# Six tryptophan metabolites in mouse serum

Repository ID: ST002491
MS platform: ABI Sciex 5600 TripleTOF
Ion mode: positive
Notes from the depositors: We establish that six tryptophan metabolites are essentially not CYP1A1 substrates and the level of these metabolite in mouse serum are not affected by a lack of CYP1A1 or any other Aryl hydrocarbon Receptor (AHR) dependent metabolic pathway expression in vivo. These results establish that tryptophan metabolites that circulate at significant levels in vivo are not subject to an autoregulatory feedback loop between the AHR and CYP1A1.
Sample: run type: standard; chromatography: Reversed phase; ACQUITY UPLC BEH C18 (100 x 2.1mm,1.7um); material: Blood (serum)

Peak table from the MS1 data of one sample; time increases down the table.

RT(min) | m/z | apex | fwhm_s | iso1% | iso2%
13.64 | 820.5838 | 1.5e3 | 16 | - | -
13.64 | 764.6001 | 1.3e3 | 16 | - | -
13.64 | 391.2852 | 1.1e3 | 23 | - | -
13.69 | 785.0953 | 5.3e3 | 34 | - | -
13.69 | 822.6239 | 3.0e3 | 23 | - | -
13.69 | 890.5194 | 2.4e3 | 31 | - | -
13.69 | 813.6719 | 2.4e3 | 57 | - | -
13.69 | 801.5523 | 2.3e3 | 34 | - | -
13.69 | 773.6159 | 2.1e3 | 28 | - | -
13.69 | 795.5748 | 2.0e3 | 16 | - | -
13.69 | 758.5572 | 2.0e3 | 8 | - | -
13.69 | 423.7664 | 1.6e3 | 23 | - | -
13.69 | 83.9963 | 1.6e3 | 243 | - | -
13.69 | 897.1072 | 1.6e3 | 10 | - | -
13.69 | 399.7702 | 1.5e3 | 28 | - | -
13.69 | 755.5646 | 1.1e3 | 26 | - | -
13.69 | 849.6218 | 1.0e3 | 18 | - | -
13.69 | 799.0920 | 9.8e2 | 13 | - | -
13.73 | 774.6074 | 6.0e3 | 23 | - | -
13.73 | 754.5743 | 4.0e3 | 26 | - | -
13.73 | 818.6014 | 3.6e3 | 16 | - | -
13.73 | 747.6096 | 3.4e3 | 26 | - | -
13.73 | 801.6087 | 3.1e3 | 26 | 71 | -
13.73 | 784.1234 | 3.0e3 | 28 | - | -
13.73 | 839.6365 | 1.6e3 | 18 | - | -
13.73 | 772.6277 | 1.2e3 | 21 | - | -
13.73 | 404.7862 | 1.1e3 | 21 | - | -
13.77 | 421.7631 | 6.9e3 | 122 | - | -
13.77 | 822.5995 | 3.1e3 | 23 | - | -
13.77 | 770.5945 | 2.7e3 | 26 | 72 | -
13.77 | 780.5813 | 1.9e3 | 47 | - | -
13.77 | 420.2664 | 1.9e3 | 13 | - | -
13.77 | 805.5705 | 1.6e3 | 28 | - | -
13.77 | 126.9607 | 1.2e3 | 88 | - | -
13.81 | 784.0938 | 5.5e3 | 13 | - | -
13.81 | 797.5881 | 3.3e3 | 41 | 64 | -
13.81 | 803.0489 | 2.8e3 | 23 | - | -
13.81 | 860.6127 | 2.3e3 | 60 | - | -
13.81 | 843.9834 | 2.0e3 | 28 | - | -
13.81 | 854.6246 | 1.8e3 | 13 | - | -
13.81 | 851.5604 | 1.7e3 | 31 | - | -
13.81 | 752.5595 | 1.7e3 | 49 | - | -
13.81 | 770.6079 | 1.6e3 | 26 | - | -
13.81 | 720.5907 | 1.4e3 | 28 | 63 | -
13.81 | 839.6221 | 1.4e3 | 13 | - | -
13.86 | 808.5797 | 6.1e4 | 194 | 43 | -
13.86 | 816.5520 | 3.0e3 | 23 | - | -
13.86 | 769.5830 | 2.6e3 | 18 | - | -
13.86 | 806.0622 | 2.0e3 | 26 | - | -
13.86 | 755.5764 | 1.9e3 | 28 | - | -
13.86 | 508.3683 | 1.6e3 | 10 | - | -
13.86 | 813.5602 | 1.5e3 | 26 | - | -
13.86 | 384.3232 | 1.2e3 | 21 | - | -
13.86 | 338.1686 | 1.1e3 | 44 | - | -
13.86 | 397.8319 | 1.1e3 | 31 | - | -
13.86 | 759.5635 | 1.1e3 | 23 | - | -
13.86 | 603.5387 | 1.1e3 | 16 | - | -
13.86 | 400.2709 | 1.0e3 | 18 | - | -
13.90 | 794.7312 | 7.0e3 | 127 | 72 | -
13.90 | 814.5580 | 5.2e3 | 57 | 106 | -
13.90 | 815.6226 | 4.0e3 | 10 | - | -
13.90 | 822.0895 | 3.8e3 | 34 | 52 | -
13.90 | 660.3072 | 3.5e3 | 31 | - | -
13.90 | 420.7615 | 2.2e3 | 28 | - | -
13.90 | 872.5507 | 1.5e3 | 36 | - | -
13.90 | 443.3349 | 9.4e2 | 26 | - | -
13.94 | 774.5978 | 4.8e3 | 54 | - | -
13.94 | 842.9732 | 3.3e3 | 57 | - | -
13.94 | 793.5567 | 3.3e3 | 21 | 49 | -
13.94 | 794.6039 | 2.6e3 | 16 | 47 | -
13.94 | 797.6324 | 2.4e3 | 23 | - | -
13.94 | 863.6273 | 1.7e3 | 36 | - | -
13.94 | 800.6573 | 1.2e3 | 21 | - | -
13.99 | 786.5985 | 9.9e5 | 176 | - | -
13.99 | 856.5803 | 1.2e4 | 194 | - | -
13.99 | 838.5588 | 4.2e3 | 23 | - | -
13.99 | 752.5504 | 3.3e3 | 16 | - | -
13.99 | 797.6201 | 2.9e3 | 26 | - | -
13.99 | 871.8792 | 2.3e3 | 28 | - | -
13.99 | 806.5726 | 2.2e3 | 13 | - | -
13.99 | 824.5569 | 1.6e3 | 28 | - | -
13.99 | 759.5731 | 1.5e3 | 39 | - | -
13.99 | 839.6106 | 1.4e3 | 28 | - | -
13.99 | 397.3309 | 1.3e3 | 88 | - | -
13.99 | 353.1604 | 1.1e3 | 23 | - | -
13.99 | 830.5778 | 8.7e2 | 31 | - | -
14.03 | 835.6012 | 9.9e4 | 168 | - | -
14.03 | 786.6862 | 4.0e3 | 13 | - | -
14.03 | 892.8754 | 2.2e3 | 47 | - | -
14.03 | 862.6200 | 1.8e3 | 16 | - | -
14.03 | 436.7823 | 1.5e3 | 44 | - | -
14.03 | 319.1630 | 1.3e3 | 21 | - | -
14.03 | 908.5098 | 1.1e3 | 36 | - | -
14.03 | 391.3316 | 9.8e2 | 47 | - | -
14.03 | 143.9581 | 8.7e2 | 26 | - | -
14.07 | 506.3590 | 9.4e3 | 176 | - | -
14.07 | 768.5602 | 3.2e3 | 31 | - | -
14.07 | 791.6085 | 2.3e3 | 18 | - | -
14.07 | 399.7661 | 2.3e3 | 16 | - | -
14.07 | 420.7656 | 2.1e3 | 39 | - | -
14.07 | 446.7639 | 2.0e3 | 73 | 75 | -
14.07 | 445.7652 | 1.9e3 | 44 | 89 | -
14.07 | 805.5776 | 1.9e3 | 36 | 111 | -
14.07 | 920.2178 | 1.7e3 | 39 | - | -
14.07 | 823.6446 | 1.6e3 | 18 | - | -
14.12 | 412.7765 | 4.1e3 | 176 | 64 | -
14.12 | 809.0800 | 3.7e3 | 28 | - | -
14.12 | 413.2763 | 2.6e3 | 70 | - | -
14.12 | 771.6039 | 2.5e3 | 16 | - | -
14.12 | 787.5325 | 2.4e3 | 13 | - | -
14.12 | 826.5580 | 1.8e3 | 36 | - | -
14.12 | 365.1347 | 1.6e3 | 18 | - | -
14.12 | 434.7699 | 1.5e3 | 57 | - | -
14.16 | 836.6073 | 4.4e4 | 184 | 31 | -
14.16 | 747.6015 | 3.3e3 | 13 | - | -
14.16 | 816.5631 | 2.8e3 | 60 | - | -
14.16 | 839.5625 | 2.5e3 | 26 | - | -
14.16 | 799.6762 | 2.4e3 | 16 | - | -
14.16 | 795.5702 | 2.3e3 | 54 | 123 | -
14.16 | 843.9792 | 1.5e3 | 23 | - | -
14.20 | 869.7641 | 9.8e3 | 57 | - | -
14.20 | 870.8207 | 6.5e3 | 41 | - | -
14.20 | 773.6264 | 2.6e3 | 39 | - | -
14.20 | 876.5674 | 2.4e3 | 21 | 72 | -
14.20 | 843.4587 | 1.7e3 | 34 | - | -
14.20 | 888.5141 | 1.7e3 | 13 | - | -
14.20 | 420.2582 | 1.6e3 | 21 | - | -
14.20 | 921.2523 | 1.3e3 | 28 | - | -
14.20 | 861.6194 | 8.7e2 | 21 | - | -
14.25 | 858.5845 | 4.5e3 | 41 | - | -
14.25 | 337.1659 | 3.6e3 | 135 | - | -
14.25 | 820.6199 | 3.0e3 | 10 | - | -
14.25 | 828.5616 | 2.3e3 | 16 | - | -
14.25 | 822.0769 | 2.1e3 | 13 | - | -
14.25 | 795.5826 | 2.1e3 | 21 | - | -
14.25 | 755.5664 | 2.0e3 | 16 | - | -
14.25 | 421.2707 | 1.4e3 | 23 | - | -
14.25 | 309.1309 | 1.1e3 | 49 | - | -
14.29 | 839.0600 | 3.7e3 | 34 | 70 | -
14.29 | 818.5824 | 2.4e3 | 23 | - | -
14.29 | 820.5852 | 1.6e3 | 21 | - | -
14.33 | 797.6027 | 5.0e3 | 23 | - | -
14.33 | 339.1841 | 2.8e3 | 28 | - | -
14.33 | 478.3292 | 2.8e3 | 78 | - | -
14.33 | 822.6281 | 2.7e3 | 13 | - | -
14.33 | 801.5459 | 2.1e3 | 13 | 156 | -
14.33 | 753.5579 | 1.5e3 | 23 | - | -
14.33 | 803.5560 | 1.5e3 | 23 | - | -
14.33 | 457.3479 | 1.3e3 | 23 | - | -
14.38 | 798.0889 | 4.0e3 | 23 | - | -
14.38 | 768.5853 | 3.8e3 | 36 | - | -
14.38 | 772.6178 | 3.7e3 | 39 | - | -
14.38 | 337.1690 | 2.9e3 | 52 | - | -
14.38 | 423.2635 | 2.7e3 | 78 | - | -
14.38 | 745.5573 | 2.6e3 | 13 | - | -
14.38 | 399.7704 | 2.1e3 | 16 | - | -
14.38 | 397.1791 | 1.4e3 | 39 | - | -
14.38 | 786.0996 | 1.4e3 | 13 | - | -
14.38 | 816.6304 | 1.3e3 | 23 | - | -
14.38 | 143.9588 | 9.9e2 | 16 | - | -
14.42 | 788.6047 | 2.5e5 | 96 | - | -
14.42 | 834.5980 | 1.8e5 | 176 | - | -
14.42 | 860.6132 | 4.0e3 | 16 | 41 | -
14.42 | 799.6629 | 3.3e3 | 75 | - | -
14.42 | 744.5520 | 2.6e3 | 54 | - | -
14.42 | 479.3306 | 1.9e3 | 109 | - | -
14.42 | 770.5878 | 1.7e3 | 13 | - | -
14.42 | 909.5040 | 1.6e3 | 41 | - | -
14.42 | 828.0635 | 1.5e3 | 16 | - | -
14.42 | 888.5293 | 1.3e3 | 28 | - | -
14.42 | 385.1695 | 9.3e2 | 18 | - | -
14.46 | 801.5545 | 4.8e3 | 26 | 59 | -
14.46 | 785.5772 | 4.5e3 | 16 | - | -
14.46 | 507.3632 | 3.8e3 | 140 | - | -
14.46 | 833.0825 | 3.0e3 | 34 | 96 | -
14.46 | 785.0734 | 2.2e3 | 31 | - | -
14.46 | 835.6631 | 1.9e3 | 16 | - | -
14.46 | 825.5590 | 1.8e3 | 13 | - | -
14.46 | 848.5508 | 1.5e3 | 21 | - | -
14.46 | 384.2529 | 1.5e3 | 10 | - | -
14.51 | 798.5993 | 5.4e3 | 73 | - | -
14.51 | 838.6185 | 5.2e3 | 140 | - | -
14.51 | 785.6504 | 4.9e3 | 62 | - | -
14.51 | 822.0852 | 2.2e3 | 39 | - | -
14.51 | 786.0744 | 2.1e3 | 21 | - | -
14.51 | 830.0658 | 2.1e3 | 16 | - | -
14.55 | 833.5799 | 4.2e3 | 39 | - | -
14.55 | 759.6334 | 3.5e3 | 75 | 75 | -
14.55 | 792.5556 | 3.1e3 | 80 | - | -
14.55 | 920.2091 | 2.5e3 | 23 | - | -
14.55 | 748.6007 | 2.3e3 | 26 | - | -
14.55 | 862.6238 | 2.2e3 | 26 | - | -
14.55 | 796.0818 | 1.1e3 | 47 | - | -
14.55 | 353.1524 | 9.1e2 | 26 | - | -
14.59 | 469.1838 | 4.3e3 | 10 | - | -
14.59 | 800.6674 | 2.7e3 | 31 | - | -
14.59 | 752.5606 | 2.7e3 | 13 | - | -
14.59 | 758.5716 | 2.3e3 | 16 | - | -
14.59 | 832.9379 | 1.6e3 | 28 | - | -
14.59 | 447.2592 | 1.5e3 | 23 | - | -
14.59 | 803.5416 | 1.1e3 | 26 | - | -
14.59 | 894.9948 | 9.8e2 | 16 | - | -
14.63 | 797.5915 | 2.9e3 | 47 | - | -
14.63 | 921.2548 | 2.2e3 | 16 | - | -
14.63 | 864.5139 | 8.6e2 | 21 | - | -
14.68 | 824.6148 | 3.6e3 | 31 | - | -
14.68 | 802.5595 | 2.7e3 | 18 | - | -
14.68 | 813.6745 | 1.5e3 | 26 | - | -
14.72 | 821.6114 | 3.4e3 | 13 | - | -
14.72 | 791.6124 | 2.7e3 | 10 | - | -
14.72 | 842.9776 | 2.6e3 | 57 | - | -
14.72 | 754.5783 | 1.8e3 | 23 | - | -
14.72 | 423.7606 | 1.5e3 | 23 | - | -
14.72 | 603.5315 | 1.1e3 | 28 | - | -
14.72 | 184.0722 | 8.8e2 | 10 | - | -
14.72 | 822.5612 | 8.6e2 | 18 | - | -
14.76 | 839.6131 | 3.3e3 | 26 | - | -
14.76 | 397.3313 | 1.6e3 | 39 | - | -
14.76 | 805.5700 | 1.6e3 | 36 | 100 | -
14.76 | 745.5517 | 1.3e3 | 13 | - | -
14.76 | 384.3157 | 1.2e3 | 13 | - | -
14.76 | 409.7524 | 8.9e2 | 16 | - | -
14.81 | 857.5826 | 7.3e3 | 124 | - | -
14.81 | 798.5970 | 4.9e3 | 62 | 60 | -
14.81 | 793.5534 | 2.7e3 | 26 | - | -
14.81 | 284.2919 | 2.5e3 | 13 | - | -
14.81 | 773.6171 | 2.3e3 | 16 | - | -
14.81 | 774.6395 | 1.5e3 | 16 | - | -
14.85 | 787.6732 | 6.4e3 | 21 | - | -
14.85 | 819.5962 | 2.8e3 | 23 | - | -
14.85 | 795.5798 | 2.5e3 | 31 | - | -
14.89 | 787.6020 | 1.2e6 | 47 | - | -
14.89 | 786.7007 | 9.1e3 | 21 | - | -
14.89 | 812.6666 | 6.7e3 | 21 | - | -
14.89 | 788.6658 | 4.5e3 | 18 | - | -
14.89 | 422.2645 | 4.0e3 | 171 | - | -
14.89 | 755.5767 | 2.0e3 | 28 | - | -
14.89 | 744.5739 | 1.4e3 | 16 | - | -
14.89 | 865.5268 | 1.4e3 | 21 | - | -
14.89 | 769.5545 | 1.3e3 | 36 | - | -
14.89 | 405.2878 | 1.0e3 | 16 | - | -
14.89 | 228.1938 | 9.1e2 | 26 | - | -
14.94 | 859.5958 | 2.1e3 | 44 | - | -
14.94 | 435.2720 | 1.4e3 | 23 | - | -
14.94 | 788.5433 | 1.1e3 | 23 | - | -
14.94 | 800.5543 | 9.3e2 | 16 | - | -
14.98 | 828.0638 | 2.4e3 | 34 | - | -
14.98 | 862.6217 | 1.8e3 | 26 | - | -
14.98 | 826.5908 | 1.1e3 | 18 | - | -
14.98 | 803.5670 | 1.1e3 | 23 | - | -
15.02 | 775.6038 | 3.0e3 | 26 | - | -
15.02 | 843.4521 | 2.3e3 | 13 | - | -
15.02 | 803.0511 | 2.0e3 | 26 | - | -
15.02 | 834.6670 | 1.8e3 | 41 | - | -
15.02 | 830.5655 | 1.7e3 | 18 | - | -
15.02 | 817.0500 | 1.6e3 | 13 | - | -
15.02 | 447.2670 | 1.2e3 | 31 | - | -
15.07 | 339.1799 | 2.2e3 | 10 | - | -
15.07 | 745.5548 | 1.9e3 | 16 | - | -
15.07 | 793.0631 | 1.6e3 | 28 | 77 | -
15.07 | 397.3346 | 1.6e3 | 18 | - | -
15.07 | 771.6095 | 1.6e3 | 23 | - | -
15.07 | 908.5148 | 1.5e3 | 26 | - | -
15.07 | 770.5990 | 1.4e3 | 49 | - | -
15.11 | 784.0953 | 4.2e3 | 28 | - | -
15.11 | 779.5729 | 2.9e3 | 54 | - | -
15.11 | 888.5168 | 2.1e3 | 26 | 65 | -
15.11 | 777.5625 | 2.0e3 | 28 | - | -
15.11 | 816.5588 | 1.5e3 | 21 | - | -
15.11 | 840.5803 | 1.4e3 | 47 | - | -
15.11 | 434.7711 | 1.4e3 | 23 | - | -
15.11 | 802.6254 | 1.4e3 | 8 | - | -
15.11 | 848.6166 | 1.4e3 | 26 | - | -
15.11 | 327.2499 | 1.3e3 | 8 | - | -
15.11 | 421.2652 | 1.3e3 | 13 | - | -
15.15 | 820.6153 | 3.5e3 | 39 | - | -
15.15 | 827.0522 | 2.7e3 | 31 | - | -
15.15 | 833.0781 | 1.9e3 | 18 | - | -
15.15 | 795.5700 | 1.9e3 | 31 | 119 | -
15.15 | 839.0622 | 1.8e3 | 23 | 78 | -
15.15 | 436.7784 | 1.7e3 | 18 | 65 | -
15.15 | 776.6121 | 1.5e3 | 28 | - | -
15.15 | 446.2619 | 1.4e3 | 44 | - | -
15.15 | 406.3390 | 1.3e3 | 26 | - | -
15.20 | 785.0900 | 4.1e3 | 28 | - | -
15.20 | 797.6201 | 3.0e3 | 18 | - | -
15.20 | 730.5722 | 2.0e3 | 34 | - | -
15.20 | 876.5698 | 1.7e3 | 21 | - | -
15.20 | 826.5467 | 1.6e3 | 39 | - | -
15.20 | 866.5378 | 1.5e3 | 16 | - | -
15.20 | 831.9524 | 9.7e2 | 13 | - | -
15.20 | 404.7891 | 9.5e2 | 31 | - | -
15.20 | 825.5582 | 9.0e2 | 16 | - | -
15.20 | 801.6777 | 8.9e2 | 21 | - | -
15.24 | 790.6095 | 4.0e3 | 47 | - | -
15.24 | 815.6241 | 3.1e3 | 57 | - | -
15.24 | 758.5705 | 2.8e3 | 41 | - | -
15.24 | 753.5513 | 1.7e3 | 23 | - | -
15.24 | 423.7604 | 1.6e3 | 34 | - | -
15.24 | 339.1633 | 1.6e3 | 10 | - | -
15.24 | 789.5361 | 1.2e3 | 21 | - | -
15.24 | 126.9586 | 1.2e3 | 39 | - | -
15.24 | 859.5831 | 1.0e3 | 13 | - | -
15.28 | 805.5614 | 2.1e3 | 23 | - | -
15.28 | 833.6486 | 1.6e3 | 23 | - | -
15.28 | 821.0845 | 9.1e2 | 34 | - | -
15.28 | 250.1765 | 8.9e2 | 18 | - | -
15.33 | 822.6357 | 2.4e3 | 34 | - | -
15.33 | 807.5717 | 2.1e3 | 21 | - | -
15.33 | 819.5839 | 2.0e3 | 21 | - | -
15.33 | 797.5759 | 1.4e3 | 18 | - | -
15.33 | 864.5187 | 1.0e3 | 26 | - | -
15.37 | 842.9654 | 1.7e3 | 18 | - | -
15.37 | 888.5308 | 1.7e3 | 23 | - | -
15.37 | 871.8838 | 1.5e3 | 18 | - | -
15.37 | 761.6506 | 9.4e2 | 23 | - | -
15.41 | 821.6166 | 2.9e3 | 47 | - | -
15.41 | 790.6156 | 2.9e3 | 21 | - | -
15.41 | 754.5698 | 2.5e3 | 13 | - | -
15.41 | 413.2773 | 2.0e3 | 80 | - | -
15.41 | 839.6245 | 1.9e3 | 67 | - | -
15.41 | 840.0498 | 1.8e3 | 39 | - | -
15.41 | 437.2725 | 1.6e3 | 21 | - | -
15.41 | 780.5837 | 1.4e3 | 21 | - | -
15.41 | 810.0944 | 1.3e3 | 10 | - | -
15.45 | 788.5395 | 3.7e3 | 10 | - | -
15.45 | 799.6028 | 2.3e3 | 39 | - | -
15.45 | 816.0485 | 1.5e3 | 34 | - | -
15.45 | 848.5557 | 1.3e3 | 23 | - | -
15.45 | 821.5744 | 1.2e3 | 23 | - | -
15.45 | 909.5018 | 1.1e3 | 39 | 54 | -
15.45 | 883.4839 | 9.8e2 | 13 | - | -
15.50 | 747.6047 | 4.3e3 | 83 | - | -
15.50 | 858.6001 | 3.3e3 | 36 | - | -
15.50 | 524.3724 | 2.7e3 | 18 | - | -
15.50 | 843.9809 | 1.6e3 | 41 | - | -
15.50 | 818.8556 | 1.3e3 | 21 | - | -
15.50 | 759.1523 | 1.2e3 | 41 | - | -
15.50 | 446.2696 | 9.8e2 | 21 | - | -
15.54 | 790.6090 | 3.1e3 | 52 | - | -
15.54 | 434.7704 | 2.6e3 | 18 | - | -
15.54 | 773.6222 | 2.5e3 | 34 | - | -
15.54 | 798.0903 | 2.0e3 | 41 | - | -
15.54 | 420.7638 | 1.5e3 | 54 | - | -
15.54 | 825.5431 | 1.2e3 | 13 | - | -
15.58 | 839.6345 | 1.8e3 | 10 | - | -
15.58 | 420.2618 | 1.4e3 | 39 | - | -
15.58 | 863.6327 | 1.3e3 | 23 | - | -
15.58 | 804.5569 | 1.0e3 | 21 | - | -
15.58 | 877.5638 | 1.0e3 | 16 | - | -
15.58 | 816.5511 | 9.0e2 | 28 | - | -
15.63 | 821.6275 | 2.4e3 | 34 | - | -
15.63 | 843.4543 | 2.2e3 | 67 | - | -
15.63 | 789.0324 | 1.6e3 | 23 | - | -
15.63 | 776.6008 | 1.2e3 | 49 | - | -
15.63 | 889.5281 | 1.1e3 | 21 | - | -
15.67 | 784.0947 | 3.3e3 | 52 | - | -
15.67 | 802.5527 | 3.2e3 | 13 | - | -
15.67 | 797.5841 | 2.5e3 | 16 | - | -
15.67 | 823.6294 | 1.6e3 | 31 | - | -
15.67 | 805.5614 | 1.5e3 | 10 | - | -
15.67 | 820.0728 | 1.3e3 | 44 | 95 | -
15.67 | 821.8872 | 1.2e3 | 36 | - | -
15.67 | 882.4923 | 1.1e3 | 28 | 89 | -
15.67 | 830.5704 | 8.6e2 | 13 | - | -
15.71 | 385.2899 | 2.7e3 | 13 | - | -
15.71 | 748.6009 | 2.4e3 | 28 | - | -
15.71 | 823.6438 | 1.9e3 | 16 | - | -
15.71 | 780.5679 | 1.7e3 | 28 | - | -
15.71 | 796.0747 | 1.5e3 | 57 | - | -
15.71 | 876.5848 | 1.5e3 | 18 | - | -
15.71 | 810.0861 | 1.4e3 | 16 | - | -
15.71 | 787.7020 | 1.4e3 | 36 | - | -
15.71 | 473.3400 | 1.2e3 | 16 | - | -
15.71 | 720.5858 | 8.5e2 | 23 | - | -
15.76 | 429.3168 | 3.5e3 | 16 | 40 | -
15.76 | 758.1796 | 1.9e3 | 16 | - | -
15.76 | 776.5446 | 1.8e3 | 21 | - | -
15.76 | 813.5533 | 1.5e3 | 31 | - | -
15.76 | 861.6137 | 1.5e3 | 23 | - | -
15.76 | 243.8850 | 1.0e3 | 34 | - | -
15.76 | 892.8710 | 8.9e2 | 39 | - | -
15.80 | 787.6010 | 1.2e6 | 13 | - | -
15.80 | 507.3649 | 2.3e3 | 34 | 33 | -
15.80 | 407.3371 | 1.4e3 | 21 | - | -
15.80 | 424.3634 | 1.4e3 | 23 | - | -
15.80 | 921.2548 | 1.2e3 | 31 | - | -
15.80 | 876.5641 | 1.2e3 | 28 | - | -
15.80 | 436.7742 | 1.1e3 | 18 | - | -
15.80 | 809.6266 | 1.1e3 | 13 | - | -
15.80 | 408.2586 | 9.0e2 | 16 | - | -
15.80 | 718.5790 | 9.0e2 | 23 | - | -
15.84 | 825.6167 | 2.4e3 | 93 | - | -
15.84 | 776.6110 | 1.6e3 | 67 | - | -
15.84 | 731.5756 | 1.2e3 | 13 | - | -
15.84 | 413.7781 | 1.0e3 | 31 | - | -
15.84 | 806.5614 | 1.0e3 | 28 | - | -
15.89 | 816.6162 | 1.7e3 | 28 | - | -
15.89 | 319.1591 | 1.7e3 | 34 | - | -
15.89 | 844.5117 | 1.6e3 | 18 | - | -
